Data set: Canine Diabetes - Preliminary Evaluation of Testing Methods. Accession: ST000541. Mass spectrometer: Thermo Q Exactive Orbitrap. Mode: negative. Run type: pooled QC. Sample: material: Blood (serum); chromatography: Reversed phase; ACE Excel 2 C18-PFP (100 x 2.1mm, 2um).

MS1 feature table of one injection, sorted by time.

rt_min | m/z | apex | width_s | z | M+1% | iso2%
9.01 | 429.210 | 4.7e4 | 3 | 1 | 21 | -
9.04 | 92.974 | 4.0e4 | 5 | - | - | -
9.05 | 94.925 | 4.5e4 | 3 | - | - | -
9.05 | 90.981 | 4.4e4 | 7 | - | - | -
9.06 | 92.928 | 7.0e4 | 13 | - | - | -
9.07 | 300.902 | 3.2e4 | 139 | - | - | -
9.09 | 98.024 | 5.8e4 | 4 | - | - | -
9.09 | 149.024 | 6.4e4 | 16 | - | - | -
9.11 | 94.925 | 4.9e4 | 6 | - | - | -
9.12 | 232.915 | 8.4e4 | 140 | - | - | -
9.12 | 378.918 | 4.3e4 | 139 | - | - | -
9.13 | 93.007 | 1.1e5 | 2 | - | - | -
9.16 | 93.007 | 1.1e5 | 3 | - | - | -
9.16 | 101.024 | 4.7e4 | 140 | - | - | -
9.19 | 319.130 | 4.3e4 | 2 | - | - | -
9.21 | 92.974 | 4.1e4 | 17 | - | - | -
9.21 | 253.144 | 2.9e4 | 3 | - | - | -
9.21 | 243.124 | 1.2e5 | 2 | 1 | 15 | -
9.22 | 93.007 | 1.1e5 | 3 | - | - | -
9.22 | 339.037 | 3.3e4 | 2 | - | - | -
9.22 | 271.050 | 9.9e4 | 3 | 1 | 18 | -
9.22 | 277.067 | 5.4e4 | 2 | - | - | -
9.22 | 125.097 | 3.6e4 | 2 | - | - | -
9.23 | 176.952 | 3.5e4 | 140 | - | - | -
9.23 | 347.125 | 3.2e4 | 3 | 1 | 20 | -
9.25 | 159.103 | 4.5e4 | 15 | - | - | -
9.26 | 163.116 | 7.0e4 | 2 | - | - | -
9.26 | 98.024 | 5.8e4 | 8 | - | - | -
9.28 | 145.087 | 1.4e5 | 7 | 1 | 8 | -
9.31 | 93.007 | 1.1e5 | 5 | 1 | 2 | -
9.36 | 304.914 | 1.3e5 | 140 | - | - | -
9.36 | 243.124 | 5.4e4 | 2 | 1 | 15 | -
9.38 | 93.007 | 1.0e5 | 3 | - | - | -
9.38 | 199.097 | 6.0e4 | 4 | 1 | 15 | -
9.42 | 93.007 | 1.1e5 | 5 | - | - | -
9.42 | 243.124 | 4.6e4 | 2 | 1 | 21 | -
9.43 | 92.974 | 3.6e4 | 9 | - | - | -
9.43 | 310.931 | 1.1e5 | 140 | - | - | -
9.44 | 320.886 | 4.9e4 | 133 | - | - | -
9.45 | 214.145 | 4.8e4 | 2 | 1 | 7 | -
9.46 | 187.097 | 1.7e5 | 7 | - | - | -
9.46 | 94.925 | 5.0e4 | 22 | - | - | -
9.47 | 98.024 | 5.6e4 | 8 | - | - | -
9.47 | 169.087 | 4.7e4 | 6 | 1 | 13 | -
9.48 | 343.212 | 1.9e5 | 5 | - | - | -
9.49 | 344.216 | 3.9e4 | 5 | - | - | -
9.50 | 227.092 | 1.1e5 | 3 | 1 | 17 | -
9.51 | 88.004 | 6.2e4 | 25 | - | - | -
9.53 | 93.007 | 1.1e5 | 3 | - | - | -
9.55 | 88.988 | 1.3e5 | 2 | - | - | -
9.55 | 92.974 | 3.7e4 | 38 | - | - | -
9.56 | 144.943 | 3.0e4 | 140 | - | - | -
9.58 | 88.988 | 1.1e5 | 4 | - | - | -
9.58 | 243.123 | 5.3e4 | 2 | 1 | 16 | -
9.58 | 93.007 | 1.1e5 | 3 | 1 | 2 | -
9.59 | 136.910 | 4.3e4 | 140 | - | - | -
9.59 | 98.024 | 6.3e4 | 9 | - | - | -
9.63 | 343.212 | 8.8e4 | 2 | 1 | 18 | -
9.65 | 93.007 | 1.1e5 | 3 | - | - | -
9.65 | 92.928 | 7.1e4 | 102 | - | - | -
9.67 | 104.954 | 1.7e5 | 140 | - | - | -
9.69 | 93.007 | 1.1e5 | 2 | - | - | -
9.69 | 199.097 | 3.9e4 | 3 | - | - | -
9.70 | 159.103 | 1.6e5 | 3 | 1 | 10 | -
9.70 | 237.113 | 1.1e5 | 3 | 1 | 17 | -
9.70 | 171.103 | 6.1e4 | 14 | 1 | 12 | -
9.70 | 145.052 | 5.0e4 | 3 | - | - | -
9.71 | 114.990 | 6.0e4 | 140 | - | - | -
9.72 | 102.949 | 5.2e4 | 140 | - | - | -
9.72 | 144.045 | 3.1e4 | 3 | - | - | -
9.73 | 189.113 | 6.0e4 | 15 | 1 | 13 | -
9.74 | 93.007 | 1.1e5 | 3 | 1 | 5 | -
9.77 | 98.024 | 5.9e4 | 9 | - | - | -
9.79 | 258.916 | 7.1e4 | 140 | - | - | -
9.80 | 82.971 | 6.1e4 | 48 | - | - | -
9.80 | 94.925 | 4.6e4 | 9 | - | - | -
9.80 | 93.007 | 1.2e5 | 8 | - | - | -
9.81 | 90.981 | 4.4e4 | 15 | - | - | -
9.82 | 127.076 | 4.3e4 | 6 | - | - | -
9.85 | 223.095 | 6.1e4 | 2 | 1 | 10 | -
9.90 | 93.007 | 1.1e5 | 1 | - | - | -
9.90 | 88.004 | 5.8e4 | 59 | - | - | -
9.92 | 228.994 | 6.1e4 | 27 | - | - | -
9.93 | 343.212 | 1.2e5 | 3 | 1 | 17 | -
9.96 | 98.024 | 5.9e4 | 17 | - | - | -
9.96 | 347.125 | 5.1e4 | 2 | 1 | 23 | -
9.97 | 199.008 | 2.1e5 | 4 | 1 | 8 | 32
9.97 | 97.059 | 8.7e4 | 3 | 1 | 5 | -
9.97 | 241.108 | 8.5e4 | 2 | 1 | 15 | -
9.97 | 271.007 | 5.9e4 | 3 | 1 | 7 | -
9.97 | 277.024 | 1.9e5 | 4 | 1 | 11 | -
9.97 | 304.082 | 7.5e4 | 2 | - | - | -
9.97 | 188.933 | 4.2e4 | 140 | - | - | -
9.98 | 208.030 | 4.2e4 | 3 | - | - | -
9.99 | 93.007 | 1.2e5 | 9 | - | - | -
10.00 | 137.024 | 1.4e5 | 8 | 1 | 8 | -
10.00 | 155.071 | 4.4e4 | 5 | 1 | 7 | -
10.01 | 228.160 | 6.7e4 | 2 | 1 | 19 | -
10.04 | 211.097 | 3.8e4 | 3 | 1 | 9 | -
10.04 | 171.103 | 3.0e4 | 4 | - | - | -
10.05 | 94.925 | 4.8e4 | 8 | - | - | -
10.06 | 347.244 | 2.0e5 | 2 | 1 | 18 | 2
10.06 | 260.114 | 9.3e4 | 2 | 1 | 12 | -
10.06 | 186.041 | 7.1e4 | 2 | - | - | -
10.08 | 93.007 | 1.1e5 | 3 | - | - | -
10.09 | 253.108 | 3.3e4 | 4 | - | - | -
10.14 | 143.035 | 7.7e4 | 3 | 1 | 4 | -
10.14 | 260.114 | 6.6e4 | 2 | 1 | 13 | -
10.14 | 94.925 | 4.5e4 | 10 | - | - | -
10.14 | 186.041 | 6.3e4 | 2 | - | - | -
10.15 | 93.007 | 1.1e5 | 5 | - | - | -
10.16 | 92.975 | 3.3e4 | 12 | - | - | -
10.17 | 98.024 | 5.5e4 | 28 | - | - | -
10.20 | 533.130 | 4.1e4 | 2 | 1 | 28 | 7
10.24 | 347.244 | 1.4e5 | 2 | 1 | 19 | -
10.24 | 181.087 | 3.2e4 | 4 | 1 | 8 | -
10.25 | 226.966 | 3.0e4 | 140 | - | - | -
10.25 | 159.103 | 4.9e4 | 6 | - | - | -
10.27 | 213.113 | 5.5e4 | 2 | 1 | 15 | -
10.27 | 93.007 | 1.3e5 | 11 | - | - | -
10.27 | 91.030 | 3.4e4 | 23 | - | - | -
10.28 | 155.071 | 4.9e4 | 5 | 1 | 6 | -
10.29 | 94.925 | 4.3e4 | 8 | - | - | -
10.29 | 319.130 | 6.2e4 | 2 | 1 | 20 | -
10.29 | 281.002 | 3.4e4 | 9 | - | - | -
10.29 | 181.001 | 2.9e4 | 7 | - | - | -
10.30 | 264.012 | 6.1e4 | 7 | 1 | 11 | -
10.34 | 90.980 | 4.7e4 | 27 | - | - | -
10.34 | 225.113 | 4.5e4 | 2 | - | - | -
10.38 | 439.247 | 5.9e4 | 2 | 1 | 22 | 32
10.38 | 94.925 | 4.5e4 | 9 | - | - | -
10.39 | 449.276 | 1.1e5 | 2 | 1 | 27 | 4
10.39 | 375.167 | 6.8e4 | 2 | 1 | 23 | -
10.39 | 91.030 | 3.1e4 | 5 | - | - | -
10.40 | 138.020 | 1.8e5 | 15 | 1 | 7 | -
10.42 | 211.097 | 6.3e4 | 3 | 1 | 15 | -
10.44 | 237.111 | 3.6e4 | 2 | - | - | -
10.44 | 91.029 | 3.3e4 | 2 | - | - | -
10.47 | 439.247 | 1.8e5 | 2 | 1 | 24 | 34
10.47 | 517.263 | 3.2e4 | 3 | 1 | 26 | -
10.47 | 466.266 | 2.9e4 | 2 | 1 | 26 | -
10.50 | 93.007 | 1.2e5 | 5 | - | - | -
10.50 | 83.036 | 3.1e4 | 140 | - | - | -
10.51 | 90.980 | 4.5e4 | 14 | - | - | -
10.51 | 301.072 | 8.2e4 | 2 | 1 | 18 | -
10.52 | 329.233 | 5.4e4 | 3 | 1 | 19 | -
10.55 | 310.164 | 5.3e4 | 2 | 1 | 14 | -
10.55 | 217.063 | 5.1e4 | 3 | - | - | -
10.55 | 173.118 | 1.1e5 | 2 | 1 | 11 | -
10.55 | 82.954 | 4.0e4 | 53 | - | - | -
10.58 | 93.007 | 1.2e5 | 8 | - | - | -
10.58 | 92.975 | 3.4e4 | 22 | - | - | -
10.59 | 517.263 | 3.6e4 | 2 | 1 | 28 | -
10.59 | 439.247 | 1.9e5 | 2 | 1 | 21 | 31
10.60 | 210.041 | 7.1e4 | 4 | 1 | 12 | -
10.62 | 91.029 | 3.7e4 | 25 | - | - | -
10.64 | 169.087 | 9.9e4 | 3 | 1 | 9 | -
10.64 | 267.087 | 4.1e4 | 3 | 1 | 8 | -
10.66 | 93.007 | 1.2e5 | 18 | - | - | -
10.67 | 348.120 | 6.4e4 | 2 | 1 | 21 | -
10.68 | 98.024 | 5.1e4 | 13 | - | - | -
10.69 | 141.092 | 4.3e4 | 3 | - | - | -
10.70 | 329.233 | 3.0e4 | 3 | 1 | 24 | -
10.73 | 227.129 | 4.7e4 | 2 | 1 | 12 | -
10.74 | 238.932 | 3.6e4 | 139 | - | - | -
10.74 | 92.975 | 2.9e4 | 11 | - | - | -
10.75 | 225.150 | 9.9e4 | 3 | 1 | 16 | -
10.76 | 94.925 | 4.6e4 | 22 | - | - | -
10.77 | 316.948 | 4.2e4 | 139 | - | - | -
10.79 | 165.979 | 4.8e4 | 3 | - | - | -
10.80 | 136.895 | 3.4e4 | 33 | - | - | -
10.83 | 119.947 | 1.6e5 | 52 | - | - | -
10.83 | 98.024 | 4.7e4 | 4 | - | - | -
10.83 | 121.944 | 5.0e4 | 53 | - | - | -
10.83 | 489.103 | 3.7e4 | 2 | 1 | 24 | -
10.84 | 128.960 | 3.5e4 | 140 | - | - | -
10.84 | 129.976 | 2.0e5 | 53 | - | - | -
10.84 | 146.966 | 1.5e5 | 33 | - | - | -
10.85 | 197.963 | 1.0e5 | 53 | - | - | -
10.85 | 169.087 | 9.5e4 | 3 | 1 | 11 | -
10.86 | 164.836 | 8.8e4 | 3 | - | - | -
10.86 | 164.084 | 3.7e4 | 2 | - | - | -
10.86 | 367.117 | 9.3e4 | 3 | - | - | -
10.86 | 316.120 | 6.1e4 | 3 | - | - | -
10.86 | 496.072 | 3.8e4 | 2 | - | - | -
10.86 | 336.083 | 3.6e4 | 3 | - | - | -
10.86 | 358.083 | 3.2e4 | 3 | - | - | -
10.86 | 401.132 | 3.0e4 | 1 | - | - | -
10.87 | 434.101 | 6.5e4 | 4 | - | - | -
10.87 | 444.057 | 3.7e4 | 2 | - | - | -
10.87 | 356.086 | 8.6e4 | 3 | - | - | -
10.87 | 350.069 | 8.2e4 | 3 | - | - | -
10.87 | 358.010 | 6.6e4 | 2 | - | - | -
10.87 | 551.184 | 4.7e4 | 2 | - | - | -
10.87 | 541.227 | 4.7e4 | 2 | - | - | -
10.87 | 156.270 | 4.5e4 | 3 | - | - | -
10.87 | 746.353 | 3.7e4 | 2 | - | - | -
10.87 | 545.239 | 2.3e5 | 2 | 1 | 18 | -
10.87 | 333.145 | 1.8e5 | 2 | 1 | 29 | -
10.87 | 303.134 | 1.6e5 | 2 | 1 | 21 | -
